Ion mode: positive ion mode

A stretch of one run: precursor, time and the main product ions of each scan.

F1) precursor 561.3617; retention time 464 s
87.0445 <1>; 89.0585 <2>; 95.0822 <1>; 133.0839 <2>; 177.1113 <2>; 188.1016 <1>; 243.1487 <1>; 309.2793 <1>; 311.2938 <17>; 312.2968 <3>; 313.3117 <1>; 550.3664 <2>; 550.8779 <2>; 558.3405 <1>; 558.4047 <2>; 558.8813 <2>; 559.3893 <3>; 561.3609 <100>

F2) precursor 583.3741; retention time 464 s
133.0839 <1>; 159.1249 <1>; 210.1223 <2>; 232.1286 <2>; 268.2752 <1>; 273.1524 <2>; 283.2591 <2>; 311.2945 <14>; 312.2929 <2>; 313.2933 <1>; 321.2347 <1>; 365.2504 <1>; 572.3867 <1>; 572.8771 <1>; 580.3667 <3>; 580.8912 <3>; 581.4019 <4>; 583.3740 <100>

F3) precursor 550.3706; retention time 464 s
89.0576 <9>; 117.0908 <5>; 133.0868 <13>; 177.1099 <10>; 199.1380 <4>; 210.1123 <6>; 221.1282 <5>; 254.1423 <6>; 267.2708 <8>; 311.2928 <100>; 312.3015 <19>; 321.7330 <4>; 327.2014 <8>; 343.2426 <6>; 365.2646 <6>; 547.3578 <8>; 547.8576 <4>; 550.3719 <8>

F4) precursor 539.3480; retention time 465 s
85.1014 <1>; 89.0592 <1>; 113.1281 <1>; 133.0864 <3>; 155.0983 <1>; 232.1249 <1>; 254.1432 <1>; 311.2943 <16>; 312.3004 <5>; 343.7544 <1>; 395.2255 <1>; 528.3588 <2>; 528.8573 <1>; 529.3647 <1>; 536.8380 <1>; 536.8707 <1>; 537.3741 <2>; 539.3474 <100>

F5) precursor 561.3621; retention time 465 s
89.0580 <1>; 217.1089 <1>; 232.1253 <1>; 311.2943 <15>; 312.2927 <3>; 333.1863 <1>; 343.2356 <1>; 417.2419 <1>; 432.2878 <1>; 437.2504 <1>; 486.3182 <1>; 550.8710 <1>; 551.3102 <1>; 558.3442 <1>; 558.4073 <3>; 558.8619 <1>; 559.3954 <2>; 561.3627 <100>

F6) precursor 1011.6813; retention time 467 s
89.0597 <1>; 309.2788 <1>; 311.2929 <4>; 312.2932 <2>; 1007.6632 <1>; 1007.7192 <2>; 1007.7785 <1>; 1008.6099 <1>; 1008.6741 <1>; 1009.6528 <2>; 1009.7027 <1>; 1010.1360 <1>; 1011.6805 <100>

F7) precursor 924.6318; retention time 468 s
311.2953 <1>; 920.6229 <1>; 922.0071 <2>; 924.6296 <100>

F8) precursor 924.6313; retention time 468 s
639.3535 <1>; 922.0119 <1>; 924.6313 <100>

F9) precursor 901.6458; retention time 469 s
89.0580 <5>; 133.0833 <8>; 177.1127 <4>; 283.2644 <3>; 311.2945 <100>; 312.2977 <18>; 397.2448 <2>; 444.3852 <2>; 897.5876 <3>; 899.5636 <3>; 901.6430 <23>

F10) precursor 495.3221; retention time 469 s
81.0678 <3>; 85.0672 <3>; 85.1048 <3>; 149.0959 <3>; 164.1167 <3>; 210.1151 <5>; 223.1366 <3>; 247.1739 <4>; 309.2808 <6>; 311.2944 <6>; 313.3090 <3>; 321.1787 <3>; 333.2463 <3>; 394.2199 <4>; 477.3564 <3>; 493.3288 <3>; 493.3843 <7>; 495.3202 <100>

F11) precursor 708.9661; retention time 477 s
89.0607 <4>; 133.0843 <7>; 144.0809 <3>; 175.1348 <3>; 199.1270 <4>; 227.1242 <3>; 233.1723 <5>; 311.2936 <7>; 339.3269 <3>; 697.4785 <3>; 697.9729 <3>; 704.5071 <6>; 705.5029 <75>; 705.9921 <13>; 706.4319 <5>; 706.4967 <32>; 706.9937 <10>; 708.9628 <100>

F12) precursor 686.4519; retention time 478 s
85.1008 <3>; 89.0604 <3>; 133.0840 <4>; 135.1088 <2>; 144.0783 <2>; 221.1395 <2>; 227.1227 <2>; 243.1569 <4>; 307.2679 <2>; 309.2747 <4>; 311.2880 <3>; 505.3588 <3>; 653.9502 <2>; 675.4443 <2>; 683.4670 <9>; 683.9688 <10>; 684.4692 <14>; 686.4499 <100>

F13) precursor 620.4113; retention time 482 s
229.9221 <12>; 243.9404 <12>; 245.9361 <15>; 247.9331 <12>; 269.9336 <13>; 274.9311 <13>; 285.9510 <12>; 289.9435 <13>; 331.9531 <16>; 351.9607 <13>; 393.9674 <17>; 413.9763 <17>; 455.9865 <14>; 475.9944 <18>; 477.9885 <24>; 540.0046 <58>; 558.0140 <17>; 620.4106 <100>

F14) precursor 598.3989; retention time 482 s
89.0569 <1>; 133.0867 <1>; 137.1320 <1>; 166.0892 <2>; 177.1096 <2>; 188.1032 <1>; 199.1273 <1>; 215.1284 <1>; 336.7870 <1>; 439.2475 <1>; 566.3962 <1>; 587.4102 <2>; 587.9058 <2>; 595.3971 <2>; 595.9172 <4>; 596.4175 <3>; 596.7097 <1>; 598.3976 <100>

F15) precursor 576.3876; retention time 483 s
89.0605 <3>; 133.0870 <2>; 155.0967 <3>; 177.1085 <2>; 178.1128 <1>; 221.1371 <1>; 337.3085 <1>; 337.3295 <1>; 338.3090 <2>; 339.3214 <2>; 565.3911 <3>; 566.3948 <1>; 569.3127 <2>; 573.4339 <3>; 573.9032 <3>; 574.3770 <2>; 574.4209 <3>; 576.3845 <100>

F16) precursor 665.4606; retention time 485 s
119.0825 <2>; 171.1021 <2>; 184.0738 <2>; 211.0938 <3>; 227.1263 <2>; 309.2768 <3>; 311.2942 <3>; 369.2184 <2>; 409.2198 <8>; 410.2263 <4>; 413.2100 <2>; 477.3578 <4>; 505.3529 <5>; 662.4252 <3>; 662.4809 <2>; 662.9472 <2>; 663.4572 <9>; 665.4591 <100>

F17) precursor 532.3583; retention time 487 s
89.0563 <3>; 99.1160 <2>; 133.0839 <4>; 210.1170 <2>; 219.1658 <3>; 275.0925 <2>; 277.1400 <4>; 307.2608 <2>; 337.3073 <3>; 377.2797 <2>; 408.3467 <3>; 471.3293 <2>; 529.3480 <4>; 530.3660 <4>; 530.4095 <2>; 530.6573 <3>; 530.8478 <2>; 532.3592 <100>

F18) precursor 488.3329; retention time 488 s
86.0999 <2>; 89.0606 <4>; 100.0458 <2>; 129.1030 <3>; 133.0836 <4>; 144.0704 <2>; 175.0967 <2>; 177.1158 <4>; 210.1115 <2>; 233.1206 <6>; 251.1271 <2>; 310.2794 <2>; 352.2233 <2>; 363.7369 <2>; 447.0344 <2>; 485.3382 <4>; 485.3958 <5>; 488.3318 <100>

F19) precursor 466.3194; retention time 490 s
95.0803 <7>; 97.0644 <11>; 144.0724 <10>; 147.0782 <9>; 160.1176 <9>; 161.1227 <9>; 179.1081 <8>; 191.1099 <7>; 233.1563 <10>; 243.1496 <9>; 321.3172 <8>; 336.2481 <11>; 371.2097 <7>; 445.3983 <8>; 447.3279 <7>; 463.2657 <8>; 463.3445 <9>; 466.3210 <100>

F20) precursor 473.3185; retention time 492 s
173.0365 <6>; 195.1387 <6>; 213.1474 <5>; 233.1173 <5>; 249.0660 <41>; 250.0703 <8>; 305.0709 <4>; 305.1281 <48>; 306.1327 <9>; 353.3521 <4>; 361.1959 <99>; 362.1963 <31>; 417.2553 <90>; 418.2552 <28>; 471.3214 <4>; 471.3597 <11>; 471.4744 <4>; 473.3175 <100>

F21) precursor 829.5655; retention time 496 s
87.0428 <4>; 111.0788 <3>; 117.0863 <3>; 177.1128 <3>; 199.1298 <3>; 309.2760 <11>; 311.2942 <4>; 441.3268 <3>; 453.1872 <3>; 812.9888 <3>; 825.5713 <8>; 826.0491 <3>; 826.5319 <13>; 826.6085 <4>; 827.0110 <11>; 827.5291 <16>; 828.0192 <9>; 829.5635 <100>

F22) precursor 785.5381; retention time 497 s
155.1389 <3>; 293.2058 <3>; 309.2765 <7>; 311.2961 <6>; 411.3527 <3>; 704.9369 <3>; 771.4922 <3>; 781.4807 <4>; 781.5303 <5>; 782.0028 <5>; 782.4824 <6>; 782.9901 <3>; 783.4837 <6>; 783.5557 <9>; 783.6219 <4>; 783.9310 <3>; 783.9938 <4>; 785.5371 <100>

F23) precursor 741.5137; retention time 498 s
163.1115 <2>; 211.1697 <2>; 233.1734 <2>; 309.2808 <7>; 311.2944 <3>; 313.2674 <2>; 401.3340 <2>; 431.3148 <2>; 457.2510 <2>; 537.3251 <2>; 655.4438 <2>; 737.9767 <2>; 738.4526 <9>; 738.6034 <2>; 738.9562 <3>; 739.4834 <7>; 739.5793 <2>; 741.5121 <100>

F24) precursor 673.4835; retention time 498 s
147.0755 <9>; 199.0900 <8>; 215.1236 <15>; 227.1190 <13>; 227.2011 <10>; 307.2676 <8>; 309.2847 <17>; 321.1868 <9>; 355.2803 <8>; 391.2316 <11>; 659.4786 <9>; 670.4564 <18>; 670.4985 <8>; 671.4001 <15>; 671.4418 <24>; 671.4689 <22>; 671.5056 <25>; 673.4776 <100>

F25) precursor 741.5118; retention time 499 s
89.0657 <6>; 199.1291 <12>; 269.1550 <6>; 279.2349 <6>; 309.2783 <15>; 323.2602 <9>; 401.2135 <6>; 483.3557 <5>; 484.3581 <7>; 527.3241 <5>; 737.4859 <7>; 737.9346 <9>; 737.9948 <7>; 738.4844 <14>; 738.9747 <8>; 739.4762 <16>; 739.9805 <9>; 741.5071 <100>

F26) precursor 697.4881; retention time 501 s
111.0496 <5>; 133.0953 <7>; 184.0753 <7>; 225.1203 <5>; 233.1742 <5>; 265.1663 <7>; 281.1865 <5>; 283.2650 <5>; 309.2685 <9>; 311.3064 <6>; 403.2388 <5>; 411.3648 <5>; 533.3950 <6>; 694.4526 <9>; 694.9257 <6>; 694.9739 <9>; 695.4659 <20>; 697.4872 <100>

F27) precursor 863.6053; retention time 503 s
215.1298 <4>; 276.1964 <4>; 283.2625 <4>; 303.1865 <4>; 309.2820 <6>; 311.3012 <6>; 337.2488 <5>; 429.3753 <6>; 430.3748 <5>; 431.3794 <5>; 859.0543 <4>; 859.5726 <10>; 860.5364 <10>; 860.5975 <7>; 861.0472 <5>; 861.5705 <18>; 862.0936 <7>; 863.6033 <100>

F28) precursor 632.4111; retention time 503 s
167.1055 <9>; 205.1693 <7>; 227.2033 <20>; 228.2037 <12>; 261.1341 <14>; 279.1560 <10>; 307.2654 <7>; 309.2806 <9>; 311.3126 <7>; 381.2468 <8>; 411.3687 <8>; 624.9268 <9>; 629.4066 <21>; 629.4887 <15>; 629.9288 <14>; 630.3763 <11>; 630.4197 <30>; 632.4099 <100>

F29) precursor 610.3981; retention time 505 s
81.0671 <4>; 183.1039 <6>; 205.1987 <3>; 227.1978 <20>; 307.1461 <3>; 325.1569 <4>; 330.2539 <3>; 353.2574 <3>; 402.0912 <3>; 411.3625 <8>; 412.3581 <3>; 423.3593 <9>; 607.3725 <3>; 607.4548 <10>; 607.9259 <18>; 608.4232 <13>; 608.4625 <4>; 610.3972 <100>

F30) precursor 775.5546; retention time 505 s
201.1216 <2>; 247.8459 <2>; 456.3254 <2>; 463.2458 <2>; 517.3004 <1>; 521.3243 <2>; 556.2990 <1>; 697.4305 <1>; 771.5309 <4>; 771.5994 <2>; 772.0119 <4>; 772.5064 <5>; 772.5907 <2>; 773.0184 <5>; 773.4695 <4>; 773.5173 <10>; 773.9780 <3>; 775.5543 <100>

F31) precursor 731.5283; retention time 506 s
149.1319 <1>; 192.1071 <1>; 199.1194 <1>; 283.1612 <1>; 283.2655 <1>; 293.2124 <1>; 309.2820 <2>; 311.2955 <1>; 403.2574 <1>; 458.2481 <1>; 727.5037 <1>; 727.7982 <1>; 728.4318 <2>; 728.5311 <1>; 728.9734 <1>; 729.4899 <6>; 729.9512 <3>; 731.5259 <100>

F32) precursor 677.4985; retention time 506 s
89.0573 <3>; 111.0812 <3>; 133.0858 <3>; 165.0863 <3>; 173.1241 <3>; 184.0709 <4>; 199.0936 <4>; 201.0778 <4>; 227.1256 <4>; 309.2795 <4>; 318.1711 <6>; 551.3356 <3>; 674.4487 <10>; 674.9407 <5>; 675.4688 <14>; 675.9421 <4>; 675.9731 <5>; 677.4940 <100>

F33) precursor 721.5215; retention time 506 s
185.9977 <3>; 209.1165 <4>; 220.1831 <3>; 227.0899 <4>; 245.1362 <6>; 309.2726 <5>; 335.1810 <5>; 339.3242 <5>; 378.2483 <3>; 465.3251 <3>; 487.3283 <3>; 717.9573 <5>; 718.4504 <3>; 718.5446 <9>; 718.9838 <4>; 719.4761 <10>; 719.5416 <8>; 721.5214 <100>

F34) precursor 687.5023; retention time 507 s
149.0434 <1>; 223.0631 <2>; 235.1343 <1>; 285.0046 <1>; 299.0554 <1>; 302.0724 <1>; 311.2916 <2>; 371.1046 <1>; 411.3589 <2>; 429.0980 <1>; 435.2294 <1>; 684.5130 <3>; 684.9364 <1>; 685.3354 <2>; 685.4294 <5>; 685.4865 <10>; 685.9703 <1>; 687.5006 <100>

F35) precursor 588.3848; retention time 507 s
97.0979 <3>; 115.1118 <5>; 116.1112 <3>; 117.1000 <2>; 128.1190 <3>; 175.1305 <3>; 223.0871 <2>; 227.2018 <5>; 315.2752 <2>; 399.3668 <2>; 476.0260 <3>; 558.0322 <3>; 585.3962 <9>; 585.4517 <7>; 586.0452 <12>; 586.4091 <7>; 586.4789 <3>; 588.3865 <100>

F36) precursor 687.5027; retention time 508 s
99.0777 <1>; 135.0815 <1>; 157.1242 <1>; 221.1226 <1>; 234.8371 <1>; 340.3239 <1>; 359.2186 <1>; 375.1999 <2>; 403.2404 <1>; 430.1290 <1>; 431.2774 <2>; 445.1204 <1>; 684.4155 <1>; 684.4908 <1>; 684.5523 <1>; 684.9528 <2>; 685.4822 <10>; 687.5019 <100>

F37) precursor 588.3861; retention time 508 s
81.0712 <6>; 117.0875 <21>; 171.0815 <6>; 199.0895 <7>; 227.1994 <17>; 331.1501 <10>; 411.3708 <8>; 427.3588 <8>; 427.4091 <7>; 439.3915 <7>; 455.9861 <9>; 558.0129 <11>; 569.4846 <9>; 585.4026 <9>; 585.4747 <9>; 586.0461 <14>; 586.3696 <7>; 588.3804 <100>

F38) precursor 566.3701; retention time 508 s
127.0738 <3>; 133.0851 <4>; 167.1050 <4>; 227.2063 <6>; 241.1384 <3>; 247.2038 <3>; 293.1750 <5>; 295.2988 <3>; 310.3077 <3>; 315.1837 <5>; 323.1805 <4>; 504.3639 <2>; 549.4233 <4>; 563.3818 <4>; 563.7548 <3>; 564.3720 <4>; 564.4328 <4>; 566.3712 <100>

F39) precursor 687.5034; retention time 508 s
123.1177 <5>; 189.1609 <4>; 214.1375 <4>; 250.1380 <3>; 267.1100 <4>; 283.2667 <4>; 309.2769 <11>; 339.2006 <4>; 360.2779 <4>; 386.3353 <4>; 411.3671 <4>; 466.3263 <4>; 683.9357 <4>; 684.4636 <4>; 685.4292 <6>; 685.5017 <12>; 685.9464 <4>; 687.5026 <100>

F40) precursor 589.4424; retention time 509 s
101.0994 <3>; 171.0732 <4>; 176.1364 <4>; 207.0959 <5>; 288.2150 <4>; 310.3177 <5>; 335.1829 <4>; 411.3499 <5>; 427.3560 <7>; 545.4178 <4>; 551.4377 <5>; 586.0472 <7>; 586.3295 <4>; 586.3730 <4>; 586.4204 <5>; 586.4675 <4>; 587.4122 <8>; 589.4406 <100>

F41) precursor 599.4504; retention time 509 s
81.0307 <1>; 151.1105 <1>; 173.1526 <2>; 185.1257 <1>; 281.2594 <1>; 295.2038 <1>; 311.2648 <1>; 317.1567 <1>; 371.2444 <1>; 411.3615 <1>; 561.5258 <1>; 596.0328 <1>; 596.4207 <1>; 597.2742 <1>; 597.4088 <3>; 597.4559 <1>; 597.4911 <1>; 599.4499 <100>

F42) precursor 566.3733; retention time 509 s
81.0711 <4>; 123.1137 <3>; 221.1453 <3>; 228.2081 <5>; 283.2776 <5>; 295.1924 <5>; 361.2073 <4>; 411.3698 <8>; 423.3635 <7>; 441.3177 <7>; 442.3187 <4>; 509.4224 <4>; 524.0422 <3>; 550.4734 <4>; 563.4328 <8>; 563.8879 <4>; 564.3729 <5>; 566.3723 <100>

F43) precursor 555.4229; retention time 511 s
89.0921 <1>; 101.0731 <1>; 151.1109 <1>; 175.1308 <1>; 195.0981 <2>; 209.1261 <1>; 411.3658 <1>; 412.3752 <1>; 421.2633 <1>; 552.0394 <1>; 552.4418 <1>; 552.6412 <1>; 552.9927 <1>; 553.3096 <1>; 553.3588 <1>; 553.4176 <1>; 553.4904 <1>; 555.4227 <100>

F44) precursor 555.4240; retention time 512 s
95.0868 <2>; 99.0395 <2>; 117.0873 <2>; 149.0969 <2>; 178.1602 <2>; 251.1329 <2>; 297.1983 <3>; 318.2912 <3>; 385.3594 <2>; 411.3670 <2>; 474.4483 <2>; 495.3966 <2>; 552.0522 <3>; 552.8868 <2>; 553.2266 <2>; 553.3719 <4>; 553.4172 <4>; 555.4232 <100>

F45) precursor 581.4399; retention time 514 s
120.0810 <7>; 191.1441 <8>; 193.1243 <10>; 198.1305 <8>; 201.1530 <6>; 243.2123 <7>; 245.2257 <6>; 248.0524 <8>; 258.1532 <6>; 285.1555 <6>; 347.1904 <8>; 383.0600 <6>; 398.2634 <7>; 411.3524 <8>; 438.4276 <6>; 455.3275 <6>; 579.3423 <8>; 581.4376 <100>

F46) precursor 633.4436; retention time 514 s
121.0939 <27>; 167.1082 <27>; 171.1345 <27>; 175.1333 <31>; 184.1441 <26>; 185.1517 <27>; 211.0906 <66>; 285.1174 <26>; 309.2781 <48>; 320.1656 <31>; 351.2445 <25>; 371.2486 <28>; 499.7733 <28>; 511.2602 <27>; 562.2977 <36>; 626.6355 <26>; 630.4624 <100>; 631.4416 <66>

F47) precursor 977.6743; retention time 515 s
89.0603 <2>; 199.1427 <1>; 209.0729 <1>; 213.1629 <2>; 227.1959 <4>; 718.4936 <1>; 812.0151 <1>; 829.0203 <2>; 830.4565 <1>; 895.0834 <2>; 973.5971 <2>; 973.6533 <4>; 973.6783 <5>; 974.1069 <3>; 974.5982 <2>; 974.6727 <4>; 975.6239 <4>; 977.6732 <100>

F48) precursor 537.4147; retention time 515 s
157.1204 <8>; 160.1208 <8>; 168.0341 <8>; 175.1113 <8>; 183.2042 <11>; 186.9410 <8>; 187.0410 <11>; 190.9115 <9>; 282.2931 <8>; 299.3010 <11>; 369.1574 <9>; 391.2950 <9>; 452.3781 <8>; 499.4739 <8>; 527.3422 <8>; 535.2684 <8>; 535.3962 <24>; 537.4128 <100>

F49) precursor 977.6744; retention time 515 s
137.0611 <2>; 215.1153 <3>; 227.1971 <5>; 229.2115 <2>; 305.2572 <2>; 336.2245 <2>; 372.8771 <2>; 662.4402 <2>; 777.4874 <2>; 898.5663 <2>; 956.7065 <3>; 973.6921 <4>; 973.7385 <4>; 974.6396 <3>; 975.0720 <2>; 975.5536 <2>; 975.6457 <9>; 977.6732 <100>

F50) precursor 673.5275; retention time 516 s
117.0887 <7>; 175.0870 <7>; 213.1159 <7>; 225.1066 <6>; 231.1660 <6>; 245.1453 <9>; 400.2569 <7>; 403.1918 <7>; 411.3658 <8>; 415.2166 <8>; 417.2235 <13>; 602.5890 <7>; 670.4781 <14>; 670.9434 <8>; 671.4509 <25>; 671.5167 <18>; 671.9260 <9>; 673.5234 <100>

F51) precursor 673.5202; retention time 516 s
125.0773 <6>; 135.1014 <6>; 227.1279 <4>; 245.1277 <6>; 283.2647 <7>; 293.1386 <4>; 309.2797 <9>; 411.3607 <7>; 412.3644 <5>; 417.2272 <15>; 419.2527 <6>; 424.4055 <5>; 669.9251 <5>; 670.4103 <5>; 670.4932 <7>; 671.4577 <16>; 671.5046 <36>; 673.5196 <100>

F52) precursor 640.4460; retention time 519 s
177.1125 <9>; 213.1255 <10>; 339.3216 <10>; 381.2603 <9>; 383.2353 <14>; 401.2238 <17>; 411.3604 <39>; 525.3683 <14>; 533.3639 <9>; 637.3831 <10>; 637.4493 <17>; 637.5049 <12>; 637.9026 <15>; 637.9392 <12>; 638.4516 <13>; 638.4791 <12>; 638.9388 <17>; 640.4445 <100>

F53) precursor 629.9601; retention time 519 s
115.1098 <44>; 117.0902 <22>; 163.1506 <25>; 171.0254 <22>; 173.1507 <30>; 175.1059 <25>; 214.1551 <24>; 217.1055 <25>; 232.2058 <23>; 345.2099 <29>; 369.2660 <29>; 371.2356 <24>; 411.3708 <39>; 626.4523 <27>; 627.3571 <25>; 627.4441 <52>; 627.4816 <100>; 628.4171 <77>

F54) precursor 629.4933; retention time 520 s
109.0972 <5>; 123.0497 <5>; 159.1006 <6>; 221.1061 <5>; 272.1913 <5>; 308.3050 <5>; 309.2790 <6>; 319.1407 <5>; 412.3704 <6>; 593.4260 <5>; 626.3007 <5>; 626.4112 <8>; 626.9322 <6>; 627.0815 <6>; 627.3733 <6>; 627.4122 <11>; 627.4775 <33>; 629.4972 <100>

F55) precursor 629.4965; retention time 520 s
129.1106 <3>; 180.1082 <3>; 185.1301 <6>; 211.0851 <4>; 211.1337 <3>; 214.1615 <7>; 219.1801 <3>; 267.1567 <3>; 301.2361 <5>; 377.2488 <4>; 403.2673 <3>; 408.2511 <4>; 411.3590 <8>; 438.3300 <3>; 545.2999 <3>; 627.4052 <6>; 627.4716 <14>; 629.4943 <100>

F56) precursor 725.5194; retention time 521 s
117.0726 <10>; 251.1227 <13>; 283.2618 <11>; 307.2620 <10>; 309.1989 <11>; 309.2745 <14>; 323.2625 <10>; 383.2483 <13>; 425.3177 <9>; 445.3540 <10>; 571.4495 <9>; 721.9739 <10>; 722.4744 <25>; 722.9797 <17>; 723.4739 <40>; 723.5408 <22>; 723.9776 <24>; 725.5161 <100>

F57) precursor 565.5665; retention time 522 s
81.0676 <9>; 97.0666 <12>; 156.1800 <8>; 183.0989 <7>; 185.1163 <7>; 228.1833 <8>; 251.1181 <9>; 278.2397 <7>; 281.2954 <8>; 282.2787 <52>; 283.2841 <15>; 299.3033 <17>; 310.3122 <64>; 311.3138 <30>; 327.3795 <7>; 357.2078 <9>; 563.4291 <22>; 565.5683 <100>

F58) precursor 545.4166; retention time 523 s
117.0922 <6>; 133.0839 <9>; 149.0592 <6>; 165.0900 <8>; 181.0894 <6>; 182.0826 <6>; 185.1407 <6>; 261.1457 <40>; 262.1504 <8>; 263.1241 <6>; 279.1794 <6>; 279.2364 <7>; 290.1803 <6>; 305.1400 <6>; 515.7980 <6>; 543.3839 <11>; 543.4324 <8>; 545.4161 <100>

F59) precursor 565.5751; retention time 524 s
206.1403 <10>; 249.1823 <9>; 275.1679 <8>; 276.1059 <10>; 281.2871 <11>; 282.2764 <100>; 283.2837 <35>; 299.2990 <11>; 309.3254 <22>; 310.3107 <98>; 310.3519 <11>; 311.3127 <27>; 313.3399 <10>; 327.3347 <15>; 409.7692 <9>; 547.4433 <10>; 563.3760 <8>; 563.4271 <24>

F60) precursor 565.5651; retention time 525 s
139.0787 <9>; 174.1393 <7>; 175.1339 <6>; 194.0922 <8>; 239.1668 <9>; 281.2909 <17>; 282.2775 <85>; 283.2766 <15>; 299.3042 <25>; 300.3206 <6>; 309.3285 <13>; 310.3063 <76>; 311.3180 <14>; 327.3410 <19>; 342.9421 <6>; 563.3700 <10>; 563.4341 <14>; 565.5679 <100>

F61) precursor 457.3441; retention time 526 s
120.9679 <8>; 125.0176 <10>; 191.1404 <9>; 201.1614 <9>; 231.0888 <8>; 233.0890 <23>; 245.0987 <10>; 307.1474 <9>; 342.2472 <9>; 345.2173 <15>; 347.1729 <8>; 384.4073 <10>; 444.4096 <9>; 454.4193 <11>; 455.3226 <9>; 455.3838 <15>; 455.4618 <8>; 457.3422 <100>

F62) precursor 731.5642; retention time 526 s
89.0612 <7>; 128.0688 <5>; 133.0873 <5>; 274.1977 <5>; 299.0505 <5>; 307.2590 <6>; 321.1998 <5>; 337.2536 <6>; 369.1821 <5>; 403.2450 <9>; 727.5228 <12>; 728.4056 <7>; 728.5545 <20>; 729.4871 <17>; 729.5522 <41>; 729.7115 <5>; 729.9727 <7>; 731.5648 <100>

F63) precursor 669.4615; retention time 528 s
95.0917 <8>; 99.0796 <10>; 123.1216 <14>; 130.0720 <8>; 169.1203 <9>; 233.1732 <8>; 263.2368 <8>; 284.2667 <8>; 309.2806 <14>; 334.2820 <9>; 417.2298 <22>; 540.4416 <8>; 616.4214 <8>; 622.4448 <12>; 666.4742 <22>; 667.4543 <17>; 667.4989 <24>; 669.4669 <100>

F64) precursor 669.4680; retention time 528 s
184.0784 <12>; 260.2179 <11>; 307.2591 <18>; 309.2871 <13>; 387.2088 <22>; 402.2760 <11>; 417.2284 <16>; 509.3964 <12>; 552.3148 <21>; 665.9468 <15>; 666.4377 <16>; 666.4814 <17>; 666.9344 <13>; 666.9789 <15>; 667.4419 <34>; 667.4959 <20>; 667.9332 <19>; 669.4678 <100>

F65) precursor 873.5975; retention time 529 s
117.0823 <5>; 296.0749 <7>; 309.2810 <14>; 353.3022 <6>; 375.2476 <5>; 452.7403 <5>; 789.0197 <5>; 790.5291 <6>; 791.0271 <5>; 853.5220 <6>; 868.7169 <6>; 869.5673 <17>; 870.0714 <32>; 870.5724 <26>; 871.0695 <7>; 871.6165 <62>; 871.7491 <7>; 873.6028 <100>

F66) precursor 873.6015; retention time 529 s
175.1316 <8>; 225.1002 <6>; 233.1807 <6>; 307.2570 <8>; 309.2796 <9>; 393.9546 <6>; 617.3328 <6>; 755.4642 <6>; 786.1161 <6>; 794.9943 <7>; 830.8216 <6>; 869.5750 <40>; 870.0779 <36>; 870.5716 <18>; 870.7017 <7>; 871.1179 <9>; 871.6171 <56>; 873.6027 <100>

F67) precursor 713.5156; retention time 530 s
118.0721 <3>; 164.0468 <2>; 173.0483 <2>; 215.0869 <2>; 283.2598 <2>; 293.2087 <3>; 299.2301 <3>; 302.1882 <2>; 309.2832 <2>; 323.2536 <3>; 423.3515 <2>; 513.3358 <3>; 548.3259 <2>; 674.3936 <3>; 710.4911 <4>; 711.3845 <2>; 711.4978 <3>; 713.5201 <100>

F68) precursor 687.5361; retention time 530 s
189.1597 <6>; 195.8037 <9>; 213.0517 <5>; 227.1998 <6>; 283.2599 <7>; 328.2589 <5>; 339.1435 <5>; 430.2403 <5>; 435.2617 <5>; 503.8294 <5>; 529.3441 <5>; 678.4346 <5>; 684.4641 <8>; 684.5226 <10>; 685.4315 <8>; 685.4987 <49>; 685.9780 <6>; 687.5382 <100>

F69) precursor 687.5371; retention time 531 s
93.0711 <6>; 183.1296 <4>; 195.1458 <4>; 227.2010 <9>; 228.1973 <4>; 236.0849 <4>; 245.1054 <5>; 277.1620 <4>; 282.2739 <5>; 331.2607 <4>; 401.2346 <7>; 403.2589 <6>; 429.2639 <7>; 684.4022 <5>; 684.4755 <6>; 685.5038 <37>; 685.5773 <5>; 687.5405 <100>

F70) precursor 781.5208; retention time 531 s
89.0561 <10>; 171.1405 <11>; 266.9970 <11>; 283.2650 <13>; 307.2616 <18>; 308.2715 <11>; 309.2794 <44>; 310.2831 <22>; 311.2969 <9>; 323.2570 <9>; 777.5316 <16>; 777.5895 <17>; 777.9904 <11>; 778.2308 <12>; 779.4930 <14>; 779.5453 <12>; 780.0050 <13>; 781.5153 <100>

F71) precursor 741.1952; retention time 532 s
149.0423 <23>; 262.2496 <82>; 281.0504 <41>; 299.0593 <89>; 300.0599 <51>; 309.2813 <34>; 355.0668 <29>; 359.0294 <45>; 429.0908 <75>; 503.1071 <86>; 504.1033 <34>; 505.1070 <26>; 562.5242 <59>; 724.5678 <100>; 737.4900 <96>; 737.9875 <87>; 738.4920 <58>; 739.5024 <36>

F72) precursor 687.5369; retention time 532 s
131.0838 <3>; 154.1370 <4>; 171.1399 <3>; 173.1527 <3>; 215.1532 <3>; 277.2318 <3>; 283.2683 <3>; 295.1488 <3>; 401.2304 <7>; 403.2652 <4>; 571.3817 <3>; 617.4926 <3>; 683.0286 <3>; 684.4843 <3>; 684.6186 <3>; 685.3378 <3>; 685.5081 <20>; 687.5377 <100>

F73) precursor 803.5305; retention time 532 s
79.0516 <9>; 180.1057 <9>; 239.1637 <10>; 247.8267 <13>; 281.0510 <11>; 307.2609 <30>; 309.2797 <38>; 531.3344 <8>; 724.9875 <9>; 757.4374 <8>; 799.5170 <11>; 800.0005 <11>; 800.5787 <18>; 801.0212 <12>; 801.5164 <19>; 801.5751 <42>; 802.0197 <14>; 803.5314 <100>

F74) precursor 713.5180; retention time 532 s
95.0813 <10>; 123.0391 <9>; 223.1758 <9>; 244.1678 <9>; 283.2617 <9>; 284.2694 <9>; 307.2749 <12>; 308.1656 <9>; 313.1954 <10>; 350.1107 <9>; 353.2482 <12>; 545.4140 <9>; 710.4700 <24>; 710.5604 <11>; 711.4795 <21>; 711.5198 <27>; 711.5659 <11>; 713.5175 <100>
